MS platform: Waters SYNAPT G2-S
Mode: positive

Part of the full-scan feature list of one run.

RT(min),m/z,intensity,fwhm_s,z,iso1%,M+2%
3.60,112.964,2.0e2,4,-,-,-
3.60,139.957,1.8e2,7,-,-,-
3.60,101.957,7.2e1,5,-,-,-
3.60,104.002,3.1e2,9,-,-,-
3.60,195.907,2.3e2,12,-,-,-
3.60,197.125,2.0e2,8,-,-,-
3.60,124.950,1.4e2,4,-,-,-
3.60,258.883,1.4e2,4,-,-,-
3.60,131.998,1.0e2,4,-,-,-
3.61,137.958,2.4e2,5,-,-,-
3.61,158.968,1.2e2,8,-,-,-
3.61,192.938,1.2e2,5,-,-,-
3.61,190.928,1.0e2,5,-,-,-
3.61,122.089,9.1e1,7,-,-,-
3.62,145.029,1.7e2,2,-,-,-
3.62,125.981,1.6e2,7,-,-,-
3.62,194.901,5.2e1,5,-,-,-
3.63,172.129,2.1e2,3,-,-,-
3.63,140.954,1.5e2,6,-,-,-
3.63,131.074,1.4e2,7,-,-,-
3.63,138.963,1.3e2,3,-,-,-
3.64,214.135,1.4e2,4,-,-,-
3.64,120.004,1.4e2,11,-,-,-
3.64,171.972,1.0e2,6,-,-,-
3.64,150.907,9.3e1,7,-,-,-
3.64,155.112,6.2e1,2,-,-,-
3.64,118.079,2.9e2,3,-,-,-
3.64,151.917,1.8e2,3,-,-,-
3.64,284.235,1.5e2,8,-,-,-
3.64,187.122,1.4e2,8,-,-,-
3.65,284.291,1.7e2,4,-,-,-
3.65,161.091,1.7e2,8,-,-,-
3.65,93.967,1.3e2,5,-,-,-
3.65,192.946,1.1e2,7,-,-,-
3.65,268.912,1.1e2,2,-,-,-
3.65,457.278,5.3e1,5,-,-,-
3.66,229.137,2.0e2,12,-,-,-
3.67,142.957,3.7e2,2,-,-,-
3.67,199.176,1.5e2,10,-,-,-
3.67,116.022,1.2e2,11,-,-,-
3.67,136.069,7.8e1,2,-,-,-
3.67,131.924,2.6e2,1,-,-,-
3.67,166.952,2.1e2,5,-,-,-
3.67,383.263,9.7e1,5,-,-,-
3.68,214.914,3.1e2,12,-,-,-
3.68,173.071,2.9e2,5,-,-,-
3.68,268.908,1.5e2,2,-,-,-
3.68,179.985,1.0e2,3,-,-,-
3.68,98.965,9.9e1,3,-,-,-
3.68,56.935,9.3e1,4,-,-,-
3.68,150.909,9.1e1,8,-,-,-
3.68,347.820,8.3e1,3,-,-,-
3.69,280.092,3.7e2,4,-,-,-
3.69,94.958,1.4e2,11,-,-,-
3.69,125.979,1.2e2,3,-,-,-
3.69,191.936,3.8e2,13,-,-,-
3.69,301.079,2.7e2,5,-,-,-
3.69,134.936,2.7e2,8,-,-,-
3.69,151.916,2.3e2,3,-,-,-
3.69,192.142,1.2e2,12,-,-,-
3.69,143.953,1.0e2,4,-,-,-
3.69,219.170,9.2e1,3,-,-,-
3.70,154.976,3.5e2,3,-,-,-
3.70,413.277,2.0e2,3,-,-,-
3.70,174.143,1.9e2,22,-,-,-
3.70,391.266,7.4e1,8,-,-,-
3.71,96.966,1.4e2,7,-,-,-
3.71,127.950,1.2e2,3,-,-,-
3.71,168.993,8.7e1,4,-,-,-
3.72,137.957,3.2e2,6,-,-,-
3.72,301.075,2.6e2,8,-,-,-
3.72,142.956,2.3e2,2,-,-,-
3.72,209.923,2.3e2,12,-,-,-
3.72,179.059,1.6e2,4,-,-,-
3.72,92.959,1.3e2,2,-,-,-
3.73,246.859,1.8e2,20,-,-,-
3.73,152.973,1.1e2,4,-,-,-
3.73,143.951,1.0e2,11,-,-,-
3.74,171.144,3.0e2,9,-,-,-
3.75,200.141,3.8e2,8,-,-,-
3.75,166.955,2.3e2,4,-,-,-
3.75,176.978,2.2e2,9,-,-,-
3.75,114.958,2.0e2,10,-,-,-
3.75,100.925,1.8e2,3,-,-,-
3.75,268.911,1.8e2,6,-,-,-
3.75,109.962,1.0e2,9,-,-,-
3.75,178.906,9.8e1,9,-,-,-
3.76,95.966,2.9e2,5,-,-,-
3.76,126.981,2.5e2,8,-,-,-
3.76,199.143,1.9e2,4,-,-,-
3.76,118.079,1.5e2,14,-,-,-
3.76,190.938,1.3e2,5,-,-,-
3.76,131.922,1.2e2,5,-,-,-
3.76,122.053,9.3e1,6,-,-,-
3.77,220.935,8.0e1,5,-,-,-
3.77,183.090,7.6e1,12,-,-,-
3.77,139.981,3.8e2,11,-,-,-
3.77,194.113,3.5e2,22,-,-,-
3.77,110.001,2.1e2,9,-,-,-
3.77,182.959,1.2e2,6,-,-,-
3.81,161.006,2.9e2,5,-,-,-
3.81,86.011,1.8e2,7,-,-,-
3.81,120.005,1.6e2,4,-,-,-
3.81,138.982,1.3e2,5,-,-,-
3.81,194.950,9.2e1,4,-,-,-
3.81,131.944,1.6e2,4,-,-,-
3.81,197.121,1.3e2,6,-,-,-
3.82,209.978,8.6e1,12,-,-,-
3.82,114.999,6.4e1,5,-,-,-
3.83,214.912,2.6e2,7,-,-,-
3.83,168.949,1.1e2,5,-,-,-
3.83,157.076,7.0e1,5,-,-,-
3.84,114.963,2.3e2,7,-,-,-
3.84,135.074,1.2e2,8,-,-,-
3.84,181.982,9.8e1,7,-,-,-
3.84,228.229,9.2e1,6,-,-,-
3.84,201.883,7.3e1,2,-,-,-
3.84,134.935,3.7e2,10,-,-,-
3.84,192.934,2.5e2,6,-,-,-
3.84,93.967,1.3e2,11,-,-,-
3.85,156.035,3.0e2,4,-,-,-
3.85,214.137,2.1e2,6,-,-,-
3.85,217.100,1.2e2,7,-,-,-
3.86,140.961,2.6e2,17,-,-,-
3.86,281.100,2.4e2,2,-,-,-
3.86,78.977,1.9e2,5,-,-,-
3.86,138.966,1.6e2,16,-,-,-
3.86,94.958,1.6e2,4,-,-,-
3.86,152.973,9.5e1,7,-,-,-
3.87,209.924,2.9e2,11,-,-,-
3.88,140.063,2.1e2,4,-,-,-
3.88,126.965,2.0e2,9,-,-,-
3.88,86.945,1.6e2,4,-,-,-
3.88,142.960,1.5e2,2,-,-,-
3.88,177.943,1.4e2,14,-,-,-
3.88,157.998,1.4e2,5,-,-,-
3.89,192.942,2.9e2,4,-,-,-
3.89,195.908,2.4e2,20,-,-,-
3.89,145.029,1.0e2,5,-,-,-
3.90,230.889,2.6e2,3,-,-,-
3.90,272.875,1.5e2,4,-,-,-
3.90,101.958,1.0e2,4,-,-,-
3.90,92.960,6.7e1,3,-,-,-
3.90,220.110,6.2e1,4,-,-,-
3.91,139.981,4.3e2,8,-,-,-
3.91,111.961,3.2e2,3,-,-,-
3.91,100.925,2.0e2,11,-,-,-
3.91,162.931,1.1e2,9,-,-,-
3.91,127.949,1.1e2,11,-,-,-
3.91,195.118,1.1e2,6,-,-,-
3.93,138.981,1.0e2,3,-,-,-
3.93,122.053,9.3e1,3,-,-,-
3.93,150.908,9.0e1,6,-,-,-
3.93,125.980,1.9e2,29,-,-,-
3.93,219.051,1.6e2,9,-,-,-
3.93,201.884,1.3e2,2,-,-,-
3.93,130.960,1.3e2,3,-,-,-
3.93,174.122,1.2e2,10,-,-,-
3.93,309.934,8.0e1,6,-,-,-
3.93,112.948,7.4e1,4,-,-,-
3.94,192.946,2.1e2,2,-,-,-
3.94,192.143,1.9e2,7,-,-,-
3.94,172.971,1.2e2,10,-,-,-
3.95,98.976,1.5e2,8,-,-,-
3.95,222.123,9.4e1,4,-,-,-
3.95,184.988,2.8e2,5,-,-,-
3.95,181.929,2.4e2,2,-,-,-
3.95,131.923,2.3e2,7,-,-,-
3.95,115.973,1.3e2,2,-,-,-
3.95,250.115,9.7e1,4,-,-,-
3.96,301.076,2.9e2,4,-,-,-
3.97,168.950,9.3e1,3,-,-,-
3.98,413.271,2.5e2,8,-,-,-
3.99,214.138,2.3e2,9,-,-,-
3.99,170.092,1.9e2,9,-,-,-
3.99,280.869,1.8e2,5,-,-,-
3.99,163.034,1.6e2,5,-,-,-
3.99,140.954,1.5e2,5,-,-,-
3.99,209.978,1.1e2,8,-,-,-
3.99,103.949,7.2e1,5,-,-,-
3.99,127.973,2.6e2,6,-,-,-
3.99,93.968,1.2e2,4,-,-,-
3.99,284.236,8.6e1,9,-,-,-
3.99,86.011,8.5e1,12,-,-,-
3.99,150.087,6.0e1,3,-,-,-
4.02,172.127,1.7e2,6,-,-,-
4.02,179.058,1.3e2,5,-,-,-
4.03,142.957,1.1e2,3,-,-,-
4.03,137.957,3.1e2,5,-,-,-
4.03,98.963,2.2e2,7,-,-,-
4.03,197.124,1.9e2,4,-,-,-
4.03,105.027,1.7e2,7,-,-,-
4.03,246.860,1.4e2,2,-,-,-
4.03,112.962,1.1e2,8,-,-,-
4.03,177.945,9.2e1,7,-,-,-
4.03,179.914,6.4e1,4,-,-,-
4.04,190.930,2.2e2,3,-,-,-
4.04,94.959,1.4e2,8,-,-,-
4.04,187.121,1.4e2,9,-,-,-
4.04,191.913,1.3e2,5,-,-,-
4.04,260.934,8.9e1,6,-,-,-
4.05,156.037,3.3e2,5,-,-,-
4.05,219.054,2.2e2,7,-,-,-
4.05,118.079,1.9e2,13,-,-,-
4.05,116.968,1.9e2,4,-,-,-
4.05,160.958,6.6e1,5,-,-,-
4.06,223.903,1.3e2,5,-,-,-
4.06,281.051,1.0e2,3,-,-,-
4.06,131.997,7.9e1,4,-,-,-
4.07,230.887,3.4e2,14,-,-,-
4.07,141.928,1.2e2,8,-,-,-
4.07,140.962,3.6e2,4,-,-,-
4.07,149.017,3.5e2,2,-,-,-
4.07,268.908,2.7e2,3,-,-,-
4.07,126.965,2.5e2,7,-,-,-
4.07,429.246,1.6e2,4,-,-,-
4.07,177.122,1.5e2,4,-,-,-
4.07,145.028,1.3e2,5,-,-,-
4.07,90.896,7.4e1,6,-,-,-
4.08,184.989,3.2e2,5,-,-,-
4.08,183.108,3.0e2,13,-,-,-
4.08,199.175,1.3e2,21,-,-,-
4.08,110.002,6.6e1,6,-,-,-
4.10,217.101,1.6e2,4,-,-,-
4.10,78.978,1.4e2,7,-,-,-
4.10,301.076,2.8e2,4,-,-,-
4.10,209.927,2.1e2,3,-,-,-
4.10,190.927,1.4e2,2,-,-,-
4.10,192.142,1.1e2,8,-,-,-
4.11,131.946,2.0e2,3,-,-,-
4.11,383.264,1.8e2,2,-,-,-
4.11,176.978,1.8e2,7,-,-,-
4.11,184.880,1.6e2,24,-,-,-
4.11,112.964,1.4e2,5,-,-,-
4.11,194.952,1.2e2,3,-,-,-
4.11,216.095,1.1e2,7,-,-,-
4.11,124.949,9.2e1,3,-,-,-
4.11,109.962,8.0e1,3,-,-,-
4.12,192.155,3.7e2,10,-,-,-
4.12,114.959,2.2e2,7,-,-,-
4.12,284.295,1.5e2,8,-,-,-
4.12,162.930,1.2e2,7,-,-,-
4.13,413.273,2.0e2,11,-,-,-
4.13,142.960,1.6e2,8,-,-,-
4.13,207.984,1.0e2,3,-,-,-
4.13,134.936,3.5e2,9,-,-,-
4.13,156.036,3.5e2,5,-,-,-
4.13,151.916,2.8e2,2,-,-,-
4.13,195.116,1.9e2,9,-,-,-
4.13,246.858,1.6e2,6,-,-,-
4.13,138.965,1.3e2,4,-,-,-
4.13,91.047,8.8e1,3,-,-,-
4.14,161.090,2.7e2,6,-,-,-
4.14,179.060,2.4e2,3,-,-,-
4.14,201.882,1.9e2,3,-,-,-
4.14,141.977,1.8e2,3,-,-,-
4.14,98.962,1.5e2,19,-,-,-
4.14,86.946,1.5e2,7,-,-,-
4.14,229.139,1.1e2,6,-,-,-
4.15,154.977,2.6e2,8,-,-,-
4.15,116.970,1.9e2,14,-,-,-
4.15,145.030,1.2e2,6,-,-,-
4.15,130.057,1.0e2,7,-,-,-
4.15,155.112,8.1e1,3,-,-,-
4.16,258.884,1.0e2,5,-,-,-
4.16,143.954,8.6e1,4,-,-,-
4.17,122.054,2.1e2,5,-,-,-
4.17,182.130,1.4e2,9,-,-,-
4.17,103.949,1.3e2,7,-,-,-
4.17,140.062,1.3e2,5,-,-,-
4.18,217.100,1.8e2,6,-,-,-
4.19,127.975,8.6e1,5,-,-,-
4.20,100.949,3.1e2,11,-,-,-
4.20,139.957,1.9e2,9,-,-,-
4.20,131.923,1.7e2,6,-,-,-
4.20,284.237,1.6e2,8,-,-,-
4.20,135.075,1.6e2,5,-,-,-
4.20,181.103,1.5e2,11,-,-,-
4.20,219.933,1.2e2,5,-,-,-
4.23,172.129,8.6e1,5,-,-,-
4.23,94.958,2.2e2,6,-,-,-
4.23,172.970,1.8e2,7,-,-,-
4.23,177.121,1.3e2,6,-,-,-
4.23,194.002,9.7e1,4,-,-,-
4.23,92.959,8.8e1,9,-,-,-
4.23,168.951,7.1e1,2,-,-,-
4.24,135.986,1.7e2,6,-,-,-
4.24,152.973,1.6e2,6,-,-,-
4.24,111.084,1.6e2,7,-,-,-
4.24,114.964,1.5e2,6,-,-,-
4.25,197.125,2.2e2,5,-,-,-
4.25,136.915,1.7e2,10,-,-,-
4.25,116.022,1.7e2,7,-,-,-
4.26,268.910,1.9e2,2,-,-,-
4.26,160.959,1.1e2,7,-,-,-
4.26,170.972,4.1e2,8,-,-,-
4.26,301.074,3.2e2,9,-,-,-
4.26,312.325,2.1e2,6,-,-,-
4.27,199.176,1.6e2,9,-,-,-
4.28,192.153,3.0e2,3,-,-,-
4.28,100.925,1.6e2,10,-,-,-
4.28,214.136,1.5e2,7,-,-,-
4.28,218.928,1.5e2,3,-,-,-
4.28,187.122,1.5e2,3,-,-,-
4.28,207.981,1.1e2,12,-,-,-
4.28,89.064,7.9e1,4,-,-,-
4.29,174.143,1.4e2,10,-,-,-
4.29,112.949,1.3e2,13,-,-,-
4.29,204.113,1.3e2,7,-,-,-
4.29,182.185,1.1e2,4,-,-,-
4.29,170.923,7.6e1,5,-,-,-
4.29,209.920,6.6e1,3,-,-,-
4.30,130.959,2.0e2,3,-,-,-
4.30,140.955,1.6e2,4,-,-,-
4.30,192.937,1.5e2,3,-,-,-
4.30,145.030,1.0e2,4,-,-,-
4.30,70.934,7.8e1,5,-,-,-
4.31,134.935,2.6e2,6,-,-,-
4.31,157.077,1.9e2,7,-,-,-
4.31,143.952,1.2e2,3,-,-,-
4.32,102.006,4.0e2,4,-,-,-
4.32,217.102,2.4e2,4,-,-,-
4.32,126.980,1.9e2,23,-,-,-
4.32,172.972,1.6e2,6,-,-,-
4.32,168.948,8.4e1,9,-,-,-
4.32,149.019,1.7e2,5,-,-,-
4.33,181.928,1.8e2,10,-,-,-
4.33,142.958,1.8e2,6,-,-,-
4.33,158.968,1.2e2,5,-,-,-
4.34,156.955,2.5e2,3,-,-,-
4.34,209.977,1.6e2,9,-,-,-
4.34,383.262,1.3e2,3,-,-,-
4.34,246.861,8.3e1,6,-,-,-
4.34,179.989,5.9e1,4,-,-,-
4.35,429.250,2.0e2,6,-,-,-
4.35,140.961,1.9e2,3,-,-,-
4.35,78.977,7.4e1,8,-,-,-
4.35,166.953,2.0e2,5,-,-,-
4.35,138.965,1.8e2,7,-,-,-
4.35,187.119,1.1e2,2,-,-,-
4.36,137.958,3.1e2,9,-,-,-
4.36,161.006,2.4e2,7,-,-,-
4.36,130.001,2.1e2,10,-,-,-
4.36,220.931,1.6e2,7,-,-,-
4.36,241.880,1.0e2,9,-,-,-
4.37,195.911,1.9e2,3,-,-,-
4.37,127.949,1.1e2,9,-,-,-
4.37,114.956,2.1e2,3,-,-,-
4.37,199.145,1.6e2,2,-,-,-
4.37,136.915,1.6e2,7,-,-,-
4.37,281.101,9.6e1,6,-,-,-
4.37,246.856,8.7e1,4,-,-,-
4.38,136.925,2.7e2,2,-,-,-
4.38,413.274,2.2e2,5,-,-,-
4.38,138.957,1.7e2,11,-,-,-
4.38,176.980,1.2e2,13,-,-,-
4.39,214.138,2.0e2,8,-,-,-
4.39,280.871,1.3e2,6,-,-,-
4.39,92.960,1.0e2,6,-,-,-
4.40,141.930,1.7e2,4,-,-,-
4.40,110.001,1.1e2,12,-,-,-
4.41,284.234,1.8e2,12,-,-,-
4.44,218.924,1.2e2,9,-,-,-
4.44,144.975,1.0e2,9,-,-,-
4.44,112.962,9.7e1,14,-,-,-
4.45,209.925,3.4e2,5,-,-,-
4.45,230.888,2.2e2,14,-,-,-
4.45,170.093,1.8e2,7,-,-,-
4.45,174.145,1.1e2,8,-,-,-
4.46,98.965,2.4e2,8,-,-,-
4.46,197.122,2.2e2,4,-,-,-
4.46,141.977,1.9e2,9,-,-,-
4.46,182.185,9.2e1,8,-,-,-
4.47,177.123,1.7e2,9,-,-,-
4.47,119.079,1.2e2,4,-,-,-
4.48,214.916,3.1e2,6,-,-,-
4.48,157.996,1.4e2,7,-,-,-
4.48,145.029,9.6e1,6,-,-,-
4.49,171.145,3.2e2,6,-,-,-
4.49,413.270,2.0e2,4,-,-,-
4.49,172.128,1.9e2,11,-,-,-
4.49,156.956,1.3e2,7,-,-,-
4.49,194.949,1.0e2,5,-,-,-
4.50,182.956,3.2e2,4,-,-,-
4.50,312.326,2.6e2,4,-,-,-
4.51,230.886,2.7e2,6,-,-,-
4.51,208.940,5.2e1,4,-,-,-
4.51,116.971,1.7e2,4,-,-,-
4.51,131.075,1.4e2,4,-,-,-
4.51,192.941,1.3e2,3,-,-,-
4.51,247.891,1.2e2,8,-,-,-
4.51,170.112,1.0e2,5,-,-,-
4.51,222.957,1.0e2,5,-,-,-
4.51,258.890,1.0e2,3,-,-,-
4.53,90.969,1.3e2,18,-,-,-
4.53,124.949,1.2e2,8,-,-,-
4.53,218.926,9.8e1,2,-,-,-
4.54,214.913,3.4e2,3,-,-,-
4.54,135.075,1.9e2,10,-,-,-
4.54,177.943,1.6e2,4,-,-,-
